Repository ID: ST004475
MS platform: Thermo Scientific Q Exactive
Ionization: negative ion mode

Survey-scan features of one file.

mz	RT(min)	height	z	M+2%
336.971	5.57	2.7e6	1	-
310.934	5.57	7.8e5	-	-
132.946	5.57	7.4e5	-	-
434.948	5.58	1.5e6	1	20
143.970	5.58	5.9e5	-	-
356.941	5.58	4.0e5	-	-
156.991	5.59	3.8e8	1	8
352.945	5.59	2.7e7	1	22
254.968	5.59	2.1e7	1	14
450.922	5.59	1.1e7	1	27
548.898	5.59	3.6e6	1	32
142.975	5.59	1.8e6	1	-
646.876	5.59	1.3e6	1	42
408.911	5.59	7.6e5	-	-
532.925	5.59	5.5e5	1	28
744.853	5.59	4.4e5	1	54
157.054	5.62	4.4e6	-	-
156.929	5.62	3.5e6	1	10
130.087	5.63	1.1e6	-	-
141.070	5.64	4.0e5	-	-
216.028	5.65	4.4e5	-	-
157.994	5.68	8.1e6	-	-
263.097	5.68	1.8e6	-	-
147.068	5.68	4.4e5	-	-
140.963	5.68	4.2e5	-	-
147.947	5.69	1.4e6	1	46
157.055	5.69	9.6e5	-	-
216.028	5.69	8.0e5	1	7
103.957	5.70	4.3e5	-	-
83.025	5.71	2.3e6	1	5
126.905	5.71	1.0e6	-	-
201.025	5.73	9.2e5	-	-
182.988	5.73	5.9e5	-	-
112.986	5.73	5.9e5	-	-
123.902	5.74	2.9e6	-	-
105.989	5.74	1.6e6	-	-
86.000	5.74	1.4e6	-	-
126.905	5.74	9.7e5	-	-
125.900	5.74	9.4e5	-	-
132.868	5.74	7.7e5	-	-
125.899	5.74	6.7e5	-	-
156.928	5.74	6.4e5	-	-
105.017	5.74	6.1e5	-	-
129.056	5.74	5.7e5	-	-
134.865	5.74	4.2e5	-	-
127.897	5.74	4.1e5	-	-
118.051	5.76	5.3e6	1	-
140.964	5.76	2.2e6	-	-
203.028	5.76	9.2e5	-	-
320.997	5.77	5.3e6	1	8
200.054	5.77	3.7e6	1	-
238.994	5.77	2.4e6	-	-
143.991	5.77	1.6e6	-	-
119.017	5.77	1.6e6	-	-
179.038	5.77	9.2e5	-	-
282.057	5.77	6.9e5	-	-
141.070	5.78	6.2e6	1	-
403.000	5.78	3.7e6	1	7
485.003	5.78	2.4e6	1	8
567.006	5.78	1.4e6	-	-
649.009	5.78	8.9e5	1	-
99.006	5.78	5.7e5	-	-
731.012	5.78	5.4e5	-	-
446.063	5.79	4.0e5	-	-
127.001	5.80	3.2e6	-	-
127.997	5.80	2.2e6	-	-
141.071	5.81	4.5e6	1	-
116.973	5.81	1.3e6	-	-
118.970	5.81	6.0e5	-	-
224.023	5.82	1.2e7	1	-
223.125	5.82	1.1e6	1	-
756.542	5.82	9.4e5	2	-
387.267	5.82	9.1e5	1	-
209.004	5.82	8.0e5	-	-
469.350	5.82	4.7e5	-	-
144.024	5.82	4.7e5	-	-
280.979	5.82	4.3e5	-	-
362.982	5.82	3.9e5	-	-
291.007	5.83	1.2e6	-	-
686.018	5.83	7.2e5	-	-
455.014	5.83	5.8e5	-	-
537.016	5.83	5.6e5	-	-
921.047	5.83	5.4e5	-	-
305.023	5.84	2.5e8	1	-
387.026	5.84	1.9e8	1	2
469.029	5.84	1.1e8	1	3
551.032	5.84	6.8e7	1	3
633.035	5.84	4.3e7	1	4
715.038	5.84	2.9e7	1	5
797.041	5.84	1.5e7	1	5
879.044	5.84	7.9e6	1	7
961.046	5.84	4.3e6	1	6
838.043	5.84	2.7e6	1	-
756.040	5.84	2.5e6	1	-
386.783	5.84	1.5e6	-	-
838.544	5.84	1.3e6	-	-
674.037	5.84	1.2e6	1	-
920.546	5.84	1.1e6	1	-
961.548	5.84	9.5e5	2	-
468.704	5.84	7.8e5	-	-
